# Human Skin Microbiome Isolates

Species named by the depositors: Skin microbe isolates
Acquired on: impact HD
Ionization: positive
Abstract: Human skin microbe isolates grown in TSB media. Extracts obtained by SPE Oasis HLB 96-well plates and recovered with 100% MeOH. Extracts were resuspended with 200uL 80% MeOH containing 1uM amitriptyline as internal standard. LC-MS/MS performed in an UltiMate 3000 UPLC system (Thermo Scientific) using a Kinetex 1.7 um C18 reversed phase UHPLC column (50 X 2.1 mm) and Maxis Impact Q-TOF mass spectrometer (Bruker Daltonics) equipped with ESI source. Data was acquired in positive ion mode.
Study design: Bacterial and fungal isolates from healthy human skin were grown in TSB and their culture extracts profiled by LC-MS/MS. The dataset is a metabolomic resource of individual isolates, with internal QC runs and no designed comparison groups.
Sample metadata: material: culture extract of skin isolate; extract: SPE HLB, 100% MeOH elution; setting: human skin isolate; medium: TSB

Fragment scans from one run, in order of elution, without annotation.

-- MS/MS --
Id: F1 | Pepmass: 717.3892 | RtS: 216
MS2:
70.036 6.4%
86.069 7.8%
169.114 22.4%
189.069 8.4%
197.112 6.2%
231.155 8.0%
245.100 100.0%
246.103 12.1%
292.119 7.1%
296.185 6.2%
310.130 17.5%
342.172 13.1%
381.206 27.4%
382.209 6.0%
409.202 58.2%
410.205 12.9%
427.265 6.0%
455.260 15.4%
472.289 6.8%
480.278 13.4%
508.274 50.0%
509.276 14.8%
546.811 7.4%
555.327 6.7%
583.322 54.6%
584.325 19.0%
607.344 14.8%
682.392 6.5%

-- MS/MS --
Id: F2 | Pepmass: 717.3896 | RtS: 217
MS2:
70.035 9.9%
86.069 11.9%
120.058 6.8%
169.115 24.7%
183.131 6.8%
185.146 7.6%
189.069 32.5%
197.111 9.9%
211.126 8.1%
229.140 7.2%
231.156 10.6%
245.099 100.0%
246.103 10.9%
310.132 16.9%
342.174 13.8%
360.183 6.6%
381.207 22.0%
409.202 50.2%
410.204 12.3%
455.262 17.0%
472.286 6.7%
480.278 14.2%
508.273 42.5%
509.276 15.3%
546.812 9.0%
583.322 41.7%
584.320 20.8%
607.344 13.4%

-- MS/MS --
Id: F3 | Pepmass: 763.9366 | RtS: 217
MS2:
70.036 5.4%
86.069 3.7%
120.058 2.0%
126.032 3.5%
169.114 2.2%
183.131 15.8%
184.133 2.0%
189.069 3.7%
195.096 3.5%
211.128 16.4%
212.131 2.3%
263.126 28.3%
264.130 5.8%
308.187 3.3%
360.183 100.0%
361.187 23.0%
362.189 3.0%
382.166 3.8%
459.255 2.9%
638.355 2.5%
658.866 2.8%
707.393 31.5%
707.893 28.6%
708.395 14.9%
708.897 4.5%
751.438 3.1%
761.372 2.3%
763.936 17.8%

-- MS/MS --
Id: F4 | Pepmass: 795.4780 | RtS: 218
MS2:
70.036 28.4%
86.069 56.0%
169.114 30.4%
183.131 51.6%
189.069 40.6%
199.091 42.5%
209.076 35.5%
211.128 62.7%
227.088 38.1%
231.156 91.4%
280.154 54.1%
308.150 32.6%
324.220 25.8%
326.161 46.6%
360.183 27.1%
393.243 42.6%
421.239 30.9%
439.250 37.2%
441.302 62.9%
478.262 31.4%
496.274 23.1%
566.320 26.1%
614.844 22.6%
680.392 31.5%
680.896 27.9%
736.937 22.4%
737.438 21.8%
795.477 100.0%

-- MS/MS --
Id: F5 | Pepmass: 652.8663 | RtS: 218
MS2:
70.036 11.7%
116.047 35.1%
120.057 13.5%
169.114 52.4%
197.111 17.7%
226.104 19.7%
227.087 21.1%
242.135 10.9%
245.109 16.6%
292.117 16.2%
296.186 14.1%
310.129 39.3%
342.172 42.4%
381.206 55.3%
382.210 13.0%
409.202 100.0%
410.205 21.5%
427.264 17.5%
455.260 47.6%
456.263 13.9%
472.287 12.2%
480.278 22.3%
508.273 70.8%
509.277 20.8%
555.329 11.9%
583.323 66.7%
584.325 24.9%
607.343 18.5%

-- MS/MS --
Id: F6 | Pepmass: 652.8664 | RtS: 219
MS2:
70.036 15.9%
86.069 14.7%
116.046 42.3%
120.057 19.1%
169.114 60.9%
197.111 19.3%
226.103 21.5%
227.087 25.4%
245.111 24.2%
292.118 17.7%
296.185 14.3%
310.129 43.9%
342.172 51.3%
381.206 57.5%
382.209 13.3%
409.202 100.0%
410.205 24.0%
427.265 18.3%
455.261 48.4%
456.263 13.0%
472.288 15.4%
480.277 21.3%
508.273 72.6%
509.276 21.2%
555.328 12.6%
583.323 64.9%
584.326 23.2%
607.344 19.9%

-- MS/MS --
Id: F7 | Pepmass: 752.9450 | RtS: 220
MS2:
70.036 2.0%
183.131 3.0%
189.070 4.3%
195.096 3.0%
197.111 2.3%
211.127 3.2%
263.126 33.2%
264.129 6.1%
308.187 2.1%
360.183 100.0%
361.187 23.4%
362.189 4.0%
409.238 2.1%
459.255 3.1%
537.302 2.1%
638.352 3.9%
751.436 5.2%

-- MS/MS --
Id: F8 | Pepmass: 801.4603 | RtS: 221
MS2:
70.036 12.9%
86.069 9.8%
120.057 7.1%
169.114 77.7%
183.131 35.6%
189.070 22.4%
197.112 16.8%
211.128 38.4%
263.126 10.7%
310.202 8.7%
338.126 53.7%
339.129 12.1%
342.229 66.7%
343.232 15.9%
360.183 8.5%
409.202 56.8%
410.206 12.0%
437.198 100.0%
438.201 20.7%
461.264 7.1%
550.284 34.0%
551.286 11.6%
583.354 8.2%
607.309 17.0%
681.418 10.4%
681.921 10.4%
711.398 8.5%
799.486 12.0%

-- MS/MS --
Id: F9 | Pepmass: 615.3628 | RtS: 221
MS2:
70.036 47.0%
86.069 42.5%
116.047 97.6%
120.057 57.6%
169.115 32.9%
171.058 19.9%
183.131 38.3%
189.069 20.0%
195.096 27.8%
197.111 27.3%
211.128 37.4%
217.117 40.5%
226.103 45.9%
227.087 55.9%
245.113 53.0%
308.186 28.3%
314.175 27.7%
342.173 100.0%
343.175 23.1%
409.240 23.7%
427.264 33.4%
455.259 71.6%
456.264 25.5%
472.287 30.4%
523.810 20.6%
537.301 20.8%
583.322 76.3%
584.325 39.9%

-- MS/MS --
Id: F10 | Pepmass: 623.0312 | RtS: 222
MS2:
125.968 3.7%
269.924 4.2%
287.936 4.5%
289.932 6.5%
290.916 4.6%
291.927 4.5%
329.949 3.9%
331.945 12.7%
333.941 4.1%
351.952 9.1%
353.948 5.1%
373.956 4.6%
393.963 22.9%
395.961 3.8%
413.971 15.1%
415.966 14.4%
455.983 19.7%
457.979 7.0%
475.990 23.2%
477.985 37.7%
540.004 100.0%
541.006 9.2%
558.015 32.8%
623.031 94.5%

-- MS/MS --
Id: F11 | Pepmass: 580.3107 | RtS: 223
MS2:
70.036 47.1%
72.051 13.2%
84.017 15.6%
86.069 63.2%
118.062 34.0%
167.062 20.4%
169.115 100.0%
170.118 14.1%
195.059 19.6%
197.112 24.0%
213.071 19.0%
231.156 37.7%
241.069 17.2%
338.127 16.6%
424.208 29.0%
433.874 14.9%
500.282 22.7%

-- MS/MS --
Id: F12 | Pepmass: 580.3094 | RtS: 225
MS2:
70.036 45.3%
72.052 14.3%
84.017 17.3%
86.069 73.9%
118.063 32.8%
167.062 26.4%
169.114 100.0%
195.059 22.7%
197.111 23.1%
213.071 23.0%
231.156 54.5%
241.067 22.4%
338.126 26.5%
424.207 33.2%
500.284 27.1%

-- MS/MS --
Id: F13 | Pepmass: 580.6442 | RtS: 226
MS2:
70.036 43.4%
72.051 14.1%
86.069 64.8%
118.062 25.1%
167.062 24.2%
169.114 100.0%
183.131 16.7%
195.059 28.7%
197.111 27.0%
213.070 19.8%
231.155 43.1%
241.067 15.0%
263.125 21.5%
338.127 19.5%
424.208 28.0%
424.873 15.5%
500.283 19.0%
500.950 13.9%
514.267 14.4%

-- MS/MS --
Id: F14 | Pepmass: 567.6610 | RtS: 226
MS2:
70.036 22.6%
86.069 27.3%
118.063 9.6%
120.058 7.8%
127.065 6.1%
129.080 6.1%
169.114 100.0%
170.118 11.6%
183.131 15.7%
195.061 8.1%
197.112 31.6%
211.129 10.6%
213.070 7.7%
231.156 26.8%
310.201 6.5%
338.127 36.7%
339.126 8.1%
367.225 6.7%
404.717 11.5%
409.201 32.0%
410.207 6.1%
437.198 38.2%
438.200 8.7%
496.803 7.5%
497.302 7.3%
510.799 11.6%
511.302 13.0%
550.289 6.5%

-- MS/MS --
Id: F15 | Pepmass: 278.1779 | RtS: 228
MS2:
84.054 5.6%
91.027 45.5%
103.029 5.8%
105.045 53.5%
115.030 12.4%
117.046 67.7%
118.049 6.0%
129.047 22.7%
141.048 9.6%
153.049 5.2%
155.065 39.3%
178.059 27.3%
179.067 35.0%
190.060 6.2%
191.068 100.0%
192.073 22.4%
193.083 16.9%
203.068 35.1%
204.076 34.4%
205.084 54.1%
206.088 8.0%
217.085 12.6%
218.093 67.2%
219.096 10.5%
231.101 4.9%
233.118 69.4%
234.120 7.8%
278.178 31.7%

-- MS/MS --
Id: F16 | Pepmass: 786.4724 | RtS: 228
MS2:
70.036 26.2%
86.069 53.0%
120.057 11.4%
171.058 11.3%
183.131 47.1%
189.068 16.7%
211.128 57.7%
231.156 100.0%
232.159 11.3%
280.155 21.7%
308.150 11.9%
324.218 17.7%
360.184 18.2%
393.242 32.7%
421.238 31.1%
441.301 47.8%
442.304 17.0%
478.261 36.9%
552.320 17.4%
552.820 12.4%
566.319 27.4%
566.820 21.9%
614.847 21.9%
615.349 18.3%
671.389 14.9%
754.884 11.7%
782.893 15.3%
783.398 12.2%

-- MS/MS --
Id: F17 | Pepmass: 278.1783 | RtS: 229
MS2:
84.053 8.7%
91.028 47.1%
103.029 5.1%
105.044 52.3%
115.030 14.6%
117.046 67.2%
118.049 4.5%
129.047 23.6%
141.049 8.3%
153.049 5.3%
155.065 40.6%
156.069 4.3%
178.059 26.8%
179.067 37.7%
190.060 6.5%
191.068 100.0%
192.073 27.6%
193.083 20.3%
203.069 36.8%
204.076 31.4%
205.084 58.9%
206.087 8.2%
217.084 11.8%
218.093 74.1%
219.097 12.2%
233.117 72.4%
234.121 9.7%
278.178 31.0%

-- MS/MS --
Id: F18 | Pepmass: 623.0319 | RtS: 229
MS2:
189.069 6.9%
245.922 3.6%
269.925 4.4%
287.936 5.0%
289.933 7.1%
290.915 5.2%
291.928 4.0%
329.948 4.4%
331.944 13.1%
351.951 9.3%
353.947 5.0%
373.957 4.6%
393.964 23.5%
395.960 4.4%
413.970 14.9%
415.966 13.9%
455.983 21.3%
457.979 6.4%
475.990 21.4%
477.985 39.1%
478.983 3.8%
540.004 100.0%
541.006 8.6%
558.014 33.6%
623.032 94.2%

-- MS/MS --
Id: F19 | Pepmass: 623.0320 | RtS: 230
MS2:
125.968 4.2%
189.069 8.2%
269.924 5.4%
287.936 4.9%
289.932 7.8%
290.916 4.4%
291.927 5.7%
311.936 4.7%
329.949 4.3%
331.945 14.0%
333.939 4.6%
349.956 3.9%
351.952 9.3%
352.936 4.0%
353.948 5.0%
373.957 5.0%
393.964 24.1%
395.961 4.8%
413.971 17.2%
415.966 15.2%
455.983 21.3%
457.979 7.2%
475.990 23.9%
477.986 37.4%
540.004 100.0%
541.005 10.3%
558.015 32.5%
623.032 84.8%

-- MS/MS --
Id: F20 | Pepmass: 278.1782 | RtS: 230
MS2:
84.053 8.2%
91.028 46.5%
103.029 7.2%
105.045 67.0%
106.048 7.3%
115.029 15.9%
117.046 63.6%
129.047 19.9%
141.047 7.9%
153.049 7.7%
155.065 31.0%
178.059 37.5%
179.067 35.2%
191.068 100.0%
192.075 27.1%
193.084 14.6%
203.068 31.4%
204.078 31.2%
205.059 7.8%
205.084 59.4%
206.087 6.5%
217.087 13.2%
218.093 67.8%
233.059 6.4%
233.117 64.3%
234.119 10.3%
251.067 11.5%
278.176 20.4%

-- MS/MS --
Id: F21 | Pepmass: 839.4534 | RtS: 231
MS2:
70.036 19.4%
86.069 18.9%
120.057 17.9%
169.114 31.6%
183.132 14.7%
189.070 36.2%
197.112 19.1%
227.088 37.9%
229.137 12.4%
231.157 13.2%
263.127 28.1%
296.184 14.1%
310.130 17.6%
340.178 19.5%
342.172 14.7%
360.184 22.0%
381.206 40.2%
409.202 86.2%
410.202 23.9%
437.197 13.5%
480.277 19.2%
489.233 33.7%
508.274 100.0%
509.275 28.1%
583.322 55.9%
584.320 22.4%
607.344 40.2%
608.350 13.1%

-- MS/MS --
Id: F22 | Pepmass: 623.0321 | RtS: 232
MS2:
125.969 4.6%
189.070 6.9%
269.925 4.8%
287.936 5.1%
289.931 7.3%
290.917 4.0%
291.928 4.6%
309.941 4.3%
329.948 4.0%
331.945 15.0%
333.940 4.5%
351.952 9.1%
352.937 3.6%
353.948 5.5%
373.957 3.8%
391.968 4.0%
393.963 23.3%
395.960 4.4%
413.971 14.2%
415.967 14.1%
455.984 20.4%
457.979 6.3%
475.990 25.0%
477.986 40.6%
540.004 100.0%
541.006 9.1%
558.015 33.1%
623.032 90.6%

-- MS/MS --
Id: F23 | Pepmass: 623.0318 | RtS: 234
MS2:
189.070 4.7%
269.925 5.2%
287.936 5.3%
289.932 8.7%
290.917 4.5%
291.928 4.2%
311.938 4.0%
329.948 4.1%
331.944 13.8%
333.940 4.3%
351.952 10.4%
353.947 4.6%
373.957 4.1%
391.969 3.8%
393.964 25.4%
395.959 4.4%
413.971 14.9%
415.967 13.4%
455.983 20.4%
457.979 6.3%
475.989 23.1%
477.985 40.2%
478.984 4.1%
540.004 100.0%
541.007 9.5%
558.015 34.2%
623.032 88.6%

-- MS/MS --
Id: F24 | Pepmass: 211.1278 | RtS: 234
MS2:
70.036 53.4%
72.016 11.2%
86.070 18.3%
92.992 4.9%
98.034 50.8%
98.951 5.2%
109.052 6.4%
110.036 16.2%
111.068 7.0%
112.966 8.2%
114.030 5.9%
114.068 33.7%
126.054 5.4%
130.979 9.0%
137.047 9.8%
138.106 93.4%
148.991 5.9%
153.046 9.3%
154.054 100.0%
155.136 9.7%
166.101 10.9%
167.133 7.2%
183.130 30.3%
185.054 6.1%
194.100 9.9%
211.128 77.6%

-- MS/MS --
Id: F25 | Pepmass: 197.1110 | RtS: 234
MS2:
70.036 45.6%
72.052 20.5%
72.910 7.6%
98.034 28.3%
98.950 15.4%
100.049 10.3%
106.983 5.3%
112.001 5.4%
116.961 13.0%
121.054 5.4%
124.089 39.3%
125.047 8.0%
132.938 5.3%
134.979 8.2%
137.050 6.9%
141.116 18.3%
150.948 11.0%
153.045 21.0%
154.053 100.0%
155.056 5.5%
169.114 22.5%
197.112 38.3%

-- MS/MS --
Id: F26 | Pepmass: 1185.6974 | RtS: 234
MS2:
189.069 9.8%
284.184 14.6%
318.136 13.1%
369.280 6.1%
397.272 6.2%
431.225 16.3%
460.249 7.0%
488.248 18.2%
505.273 9.0%
573.335 17.8%
601.333 47.1%
602.337 11.3%
714.423 16.7%
715.421 8.0%
771.443 11.1%
789.417 67.4%
790.420 30.1%
791.421 9.8%
827.510 20.5%
828.508 10.1%
884.523 18.4%
885.542 6.5%
969.622 8.1%
970.627 7.9%
997.615 43.7%
998.618 32.1%
999.625 12.5%
1185.694 100.0%

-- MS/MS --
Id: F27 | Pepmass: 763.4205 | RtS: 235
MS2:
70.036 6.8%
86.032 6.7%
86.070 12.4%
115.062 6.1%
120.057 11.4%
127.064 8.9%
129.080 6.0%
136.054 4.6%
143.060 5.5%
145.079 4.0%
155.062 5.0%
171.058 9.9%
183.129 4.1%
189.069 100.0%
190.073 11.4%
199.093 5.6%
207.098 4.4%
227.090 4.2%
229.142 6.0%
263.125 7.2%
284.119 5.4%
302.161 6.1%
318.137 4.3%
360.183 7.4%
488.240 4.4%
601.336 4.6%
719.406 5.0%
737.419 6.6%

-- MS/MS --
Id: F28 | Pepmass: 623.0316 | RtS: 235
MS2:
125.968 4.0%
189.069 3.7%
269.924 5.5%
287.935 5.0%
289.932 8.4%
290.917 4.6%
291.927 4.7%
311.938 3.7%
329.950 5.1%
331.945 14.0%
333.941 4.4%
351.952 10.2%
353.947 4.7%
373.957 4.3%
393.964 24.5%
395.960 4.4%
413.971 17.3%
415.967 14.9%
455.983 22.7%
457.979 7.9%
475.990 24.7%
477.985 40.1%
478.985 4.0%
540.004 100.0%
541.006 10.9%
558.015 33.1%
559.017 4.1%
623.031 92.7%

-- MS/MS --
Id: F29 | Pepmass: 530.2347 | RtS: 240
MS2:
136.053 3.3%
184.189 2.7%
451.711 3.3%
452.216 2.0%
490.209 3.4%
490.709 2.6%
493.216 2.3%
499.216 7.6%
499.713 7.0%
500.216 2.8%
503.716 2.7%
506.225 4.2%
506.722 3.4%
507.228 3.5%
507.727 3.2%
508.222 13.1%
508.722 7.5%
512.223 8.1%
512.721 8.6%
513.222 4.8%
515.230 8.6%
515.731 4.6%
516.236 6.5%
516.737 3.4%
521.229 28.1%
521.729 23.3%
522.230 9.4%
530.234 100.0%

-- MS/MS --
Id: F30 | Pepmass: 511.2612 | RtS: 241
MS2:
87.028 7.2%
102.030 12.1%
129.080 6.4%
136.054 98.4%
137.056 11.4%
153.044 6.6%
157.040 8.2%
161.071 8.6%
171.057 12.2%
184.188 100.0%
185.192 16.9%
189.070 11.4%
199.054 9.2%
202.066 7.4%
209.175 17.3%
217.066 9.8%
226.201 7.2%
233.078 16.9%
250.105 14.5%
261.073 7.7%
275.091 6.7%
278.102 14.1%
285.241 10.8%
286.092 7.4%
320.113 8.0%
327.255 11.4%
340.253 8.0%
396.277 8.9%

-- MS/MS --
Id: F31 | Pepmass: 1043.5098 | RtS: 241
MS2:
441.300 1.4%
521.228 3.4%
521.729 2.4%
530.234 67.0%
530.736 34.6%
531.237 12.5%
531.738 2.3%
532.232 1.9%
955.428 2.2%
969.470 1.6%
985.433 4.8%
985.497 2.8%
986.492 3.9%
987.481 2.3%
1003.513 4.3%
1004.502 7.4%
1005.509 4.0%
1015.449 5.6%
1016.450 2.6%
1021.525 13.0%
1022.529 7.7%
1023.529 2.9%
1029.462 2.6%
1030.466 1.5%
1040.498 2.4%
1041.000 2.8%
1041.501 2.6%
1043.509 100.0%

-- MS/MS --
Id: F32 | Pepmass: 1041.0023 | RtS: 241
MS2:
521.227 3.8%
530.234 100.0%
530.736 52.0%
531.238 15.8%
531.738 4.9%
532.234 3.9%
968.477 2.1%
969.467 3.2%
985.433 5.5%
985.502 4.0%
986.494 7.4%
987.483 6.5%
988.486 2.7%
1003.515 12.6%
1004.503 21.6%
1005.505 10.3%
1006.507 3.4%
1015.449 7.8%
1016.451 4.6%
1021.527 43.7%
1022.528 24.2%
1023.532 9.5%
1024.531 2.3%
1029.467 3.2%
1041.002 17.1%

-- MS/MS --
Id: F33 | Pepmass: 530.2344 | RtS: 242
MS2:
136.054 3.4%
184.187 3.2%
451.712 3.9%
490.211 3.0%
490.706 3.7%
493.215 3.2%
499.216 7.0%
499.714 7.5%
500.216 3.0%
503.714 2.9%
506.224 5.3%
506.722 3.7%
507.230 4.6%
507.728 4.0%
508.222 12.6%
508.721 7.7%
512.223 9.3%
512.721 9.8%
513.221 5.5%
515.229 8.1%
515.731 5.7%
516.236 6.8%
516.738 4.2%
521.229 31.6%
521.728 24.4%
522.228 10.7%
522.726 2.7%
530.235 100.0%

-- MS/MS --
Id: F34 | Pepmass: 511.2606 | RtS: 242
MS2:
70.036 7.7%
84.017 7.6%
87.029 6.8%
102.029 13.8%
115.062 6.8%
119.025 7.0%
120.057 6.9%
129.079 7.8%
136.054 100.0%
137.057 8.4%
155.061 6.8%
161.071 7.2%
171.057 9.9%
184.189 86.8%
185.192 11.7%
189.070 11.2%
199.056 8.0%
209.174 20.5%
217.067 15.4%
226.200 6.7%
233.075 13.1%
250.105 12.7%
261.073 10.7%
263.127 8.8%
278.102 14.4%
285.241 9.5%
340.248 6.9%
396.278 8.1%

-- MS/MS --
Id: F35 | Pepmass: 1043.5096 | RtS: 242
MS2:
184.189 1.2%
435.092 1.5%
521.231 3.8%
521.728 2.7%
530.234 51.3%
530.736 27.3%
531.238 8.8%
531.735 2.9%
532.233 2.1%
955.419 1.5%
969.472 1.3%
985.437 3.3%
986.446 2.0%
986.496 2.3%
987.493 2.4%
1003.513 3.2%
1004.505 5.2%
1005.506 2.4%
1015.451 3.9%
1016.452 2.2%
1021.527 9.7%
1022.532 5.0%
1023.531 2.5%
1029.464 1.6%
1040.497 1.6%
1041.002 2.4%
1041.487 1.5%
1043.509 100.0%

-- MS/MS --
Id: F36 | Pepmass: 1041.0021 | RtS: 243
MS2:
171.058 3.2%
360.181 2.4%
521.229 4.5%
521.730 3.7%
530.235 100.0%
530.736 44.5%
531.237 19.3%
531.737 5.3%
532.228 4.8%
969.477 3.2%
970.482 2.8%
985.440 7.0%
985.506 6.3%
986.491 7.8%
987.479 9.1%
988.488 4.0%
1003.516 12.2%
1004.503 25.1%
1005.503 8.3%
1006.512 4.4%
1015.447 12.0%
1016.444 4.8%
1021.530 37.5%
1022.533 21.2%
1023.552 4.3%
1029.469 3.9%
1030.452 2.4%
1041.006 10.4%

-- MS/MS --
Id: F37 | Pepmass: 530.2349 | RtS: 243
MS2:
70.036 5.9%
110.048 4.6%
129.079 4.7%
136.053 6.6%
143.062 3.8%
148.992 3.5%
171.057 4.2%
184.189 4.8%
198.206 6.4%
451.711 5.3%
490.214 5.5%
499.216 10.6%
499.716 6.2%
506.223 6.4%
506.719 4.4%
508.222 12.9%
508.721 7.8%
512.226 10.9%
512.720 12.2%
513.220 6.2%
515.234 6.2%
515.730 5.4%
516.237 8.4%
516.739 3.9%
521.229 40.7%
521.727 25.9%
522.232 10.4%
530.235 100.0%

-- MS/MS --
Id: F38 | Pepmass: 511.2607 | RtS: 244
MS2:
70.036 32.6%
84.018 11.4%
102.028 25.9%
110.047 16.0%
116.047 11.6%
120.057 38.2%
129.081 48.6%
136.054 100.0%
137.055 14.3%
141.083 13.1%
143.097 17.2%
155.060 11.8%
169.114 13.0%
171.060 14.7%
181.079 12.7%
183.132 13.5%
184.188 65.4%
203.082 11.2%
209.176 13.0%
217.066 11.5%
217.118 19.7%
226.140 30.8%
231.110 11.5%
244.152 17.9%
263.126 34.1%
278.100 17.4%
495.279 16.3%
509.320 17.7%

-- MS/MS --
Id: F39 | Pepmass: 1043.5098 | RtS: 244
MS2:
70.036 5.1%
86.068 4.8%
102.032 3.7%
120.057 10.5%
129.080 8.9%
136.053 3.5%
143.095 4.2%
155.059 7.8%
171.056 3.6%
189.069 4.2%
199.089 6.5%
207.096 4.0%
219.098 4.2%
226.102 4.2%
227.089 4.2%
229.097 3.9%
244.116 3.5%
360.180 5.2%
361.201 3.9%
530.234 18.0%
530.740 10.3%
531.232 4.6%
535.252 16.0%
535.748 5.3%
563.351 3.9%
1021.545 3.8%
1029.119 3.7%
1043.506 100.0%

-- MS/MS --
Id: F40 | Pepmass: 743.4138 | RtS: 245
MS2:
120.057 12.6%
129.080 16.7%
136.053 8.8%
136.091 13.0%
143.063 12.1%
145.080 12.0%
155.063 12.3%
157.082 9.0%
164.086 8.6%
171.058 9.1%
171.096 12.6%
182.099 100.0%
183.101 18.8%
209.116 18.9%
223.134 24.5%
233.117 10.4%
234.100 13.7%
251.129 53.0%
252.131 14.4%
260.115 8.1%
268.159 14.5%
269.143 8.8%
382.228 8.7%
432.247 37.0%
433.251 15.4%
449.276 13.0%
563.346 23.8%
564.349 8.7%

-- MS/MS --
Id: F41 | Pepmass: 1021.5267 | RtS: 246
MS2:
70.036 9.2%
120.058 14.6%
129.079 11.3%
136.053 12.9%
171.054 7.2%
184.189 9.3%
189.071 7.5%
202.068 7.9%
217.068 9.2%
229.142 8.7%
263.124 9.0%
340.251 8.7%
360.190 9.4%
441.296 14.9%
477.162 7.5%
528.335 10.5%
781.361 7.5%
968.479 17.9%
969.474 7.3%
985.507 10.8%
986.494 17.3%
987.483 24.6%
988.483 8.6%
1003.515 32.4%
1004.506 54.9%
1005.507 24.2%
1006.499 9.0%
1021.531 100.0%

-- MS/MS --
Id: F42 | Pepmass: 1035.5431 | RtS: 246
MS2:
136.054 7.3%
198.205 11.0%
278.102 8.0%
331.115 4.5%
341.269 6.2%
354.267 8.4%
410.297 6.4%
455.319 10.2%
476.171 4.2%
506.333 4.5%
542.352 9.3%
705.423 4.2%
758.428 4.9%
872.474 4.3%
982.496 10.2%
983.486 14.1%
984.488 5.3%
990.522 4.7%
999.520 18.0%
1000.509 31.3%
1001.503 27.3%
1002.500 11.7%
1007.545 6.8%
1017.534 42.3%
1018.522 72.1%
1019.524 30.3%
1020.526 10.5%
1035.543 100.0%

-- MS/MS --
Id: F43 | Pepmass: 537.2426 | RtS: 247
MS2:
136.054 2.7%
198.205 6.9%
458.721 3.8%
497.219 2.2%
497.713 2.4%
498.219 2.3%
506.224 5.7%
506.723 5.6%
507.223 2.7%
513.230 3.4%
513.727 2.8%
514.234 2.5%
514.733 3.3%
515.229 9.8%
515.731 5.2%
516.229 2.4%
519.231 5.8%
519.729 9.1%
520.230 4.0%
522.235 6.9%
522.739 3.6%
523.244 5.5%
523.747 4.1%
528.237 24.0%
528.736 22.5%
529.237 10.8%
529.737 2.4%
537.243 100.0%

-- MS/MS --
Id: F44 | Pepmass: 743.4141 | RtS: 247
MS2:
70.034 14.7%
86.069 23.2%
115.062 15.9%
120.057 45.0%
129.079 29.4%
136.053 23.8%
143.062 19.3%
145.078 14.3%
159.069 15.6%
169.081 14.3%
171.058 18.7%
182.099 100.0%
183.130 14.1%
207.097 15.6%
209.117 15.0%
211.130 16.4%
223.133 16.0%
226.104 19.1%
251.128 30.2%
253.145 19.3%
263.128 16.7%
432.246 34.5%
433.250 15.1%
434.257 13.1%
537.241 60.3%
537.743 45.2%
563.345 14.9%
565.361 19.2%

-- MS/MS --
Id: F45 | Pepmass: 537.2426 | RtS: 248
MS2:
136.054 3.3%
198.205 2.7%
458.721 3.5%
497.220 2.9%
497.713 3.2%
500.227 2.5%
506.225 7.0%
506.722 5.5%
507.223 2.6%
510.723 2.8%
513.231 3.3%
513.730 3.4%
514.237 3.4%
514.735 2.6%
515.231 10.5%
515.730 5.7%
519.232 9.3%
519.729 7.7%
520.230 4.6%
522.238 7.0%
522.738 3.8%
523.245 6.9%
523.747 2.8%
528.237 26.8%
528.736 23.8%
529.236 8.8%
529.737 2.5%
537.242 100.0%

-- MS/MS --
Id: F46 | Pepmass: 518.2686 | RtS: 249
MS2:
84.017 9.9%
87.028 8.3%
102.030 12.6%
107.024 6.1%
119.025 5.6%
136.054 89.0%
137.056 11.3%
143.061 7.1%
157.041 11.0%
161.072 6.3%
171.057 13.4%
189.069 16.6%
198.205 100.0%
199.054 10.5%
199.209 12.6%
202.067 6.3%
217.065 13.4%
223.189 6.2%
233.078 13.4%
250.105 16.7%
261.073 8.8%
275.090 5.6%
278.102 15.4%
286.092 7.8%
299.257 8.8%
341.270 7.8%
354.267 9.9%
410.296 6.4%

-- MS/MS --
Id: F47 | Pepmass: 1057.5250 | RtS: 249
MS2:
354.267 1.4%
528.239 3.6%
528.738 2.7%
537.243 60.2%
537.745 34.4%
538.245 11.5%
538.746 3.6%
539.240 2.9%
969.436 2.0%
984.488 1.4%
999.450 4.5%
1000.458 2.1%
1000.509 3.6%
1001.501 3.0%
1017.533 4.1%
1018.522 7.7%
1019.523 3.0%
1029.461 4.9%
1030.473 2.8%
1035.545 11.0%
1036.546 7.6%
1037.551 2.4%
1043.482 2.6%
1044.487 1.7%
1054.515 2.5%
1055.018 2.9%
1055.516 2.2%
1057.524 100.0%

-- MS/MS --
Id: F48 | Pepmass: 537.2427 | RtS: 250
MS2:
136.054 4.3%
263.127 2.6%
458.719 4.6%
459.220 2.8%
497.717 4.0%
500.225 2.7%
506.222 7.0%
506.724 7.9%
507.226 2.5%
510.728 3.2%
513.231 4.4%
513.730 3.9%
514.231 3.2%
514.733 3.1%
515.230 12.1%
515.730 6.6%
516.231 2.9%
519.233 8.4%
519.728 10.0%
520.236 3.1%
522.240 6.7%
522.737 6.3%
523.242 6.2%
523.745 3.8%
528.237 27.9%
528.736 25.7%
529.236 10.5%
537.242 100.0%

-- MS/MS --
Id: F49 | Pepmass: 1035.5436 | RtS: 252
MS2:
120.057 7.9%
136.054 13.7%
198.206 15.8%
278.101 11.3%
341.275 13.3%
347.126 8.3%
354.267 13.4%
392.149 9.1%
455.316 14.3%
476.175 7.6%
542.349 9.0%
670.378 8.4%
855.454 7.6%
965.468 9.8%
982.497 14.4%
983.487 20.6%
984.481 7.6%
990.534 7.6%
999.517 23.6%
1000.510 42.6%
1001.496 32.2%
1002.507 15.5%
1007.543 8.2%
1017.534 51.1%
1018.521 76.6%
1019.522 37.5%
1020.516 11.3%
1035.544 100.0%

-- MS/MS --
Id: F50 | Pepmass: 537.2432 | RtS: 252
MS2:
70.036 19.1%
110.047 16.1%
120.057 11.0%
127.062 8.5%
129.079 16.6%
136.053 14.1%
140.047 14.2%
155.062 8.0%
169.115 9.9%
171.057 15.5%
182.103 9.9%
197.111 11.9%
226.139 15.6%
263.127 28.6%
458.722 10.3%
498.219 8.8%
506.217 10.4%
506.720 9.2%
515.231 14.6%
515.725 16.3%
519.225 9.3%
519.729 14.0%
520.230 9.5%
522.234 17.2%
528.235 30.5%
528.737 31.1%
529.233 13.9%
537.240 100.0%

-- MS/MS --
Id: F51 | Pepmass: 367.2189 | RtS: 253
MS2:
91.028 40.6%
93.043 29.0%
105.045 50.3%
107.062 22.7%
117.046 60.3%
128.039 27.3%
129.047 100.0%
130.050 24.2%
131.063 92.9%
133.042 32.2%
141.048 47.9%
142.054 26.2%
143.063 74.8%
145.080 39.5%
155.065 71.7%
156.072 26.0%
157.080 65.9%
167.066 54.4%
169.082 71.6%
171.097 39.8%
181.083 44.9%
183.098 35.1%
193.083 37.4%
195.100 45.6%
197.114 25.9%
209.117 26.0%
213.147 29.9%
268.120 22.3%
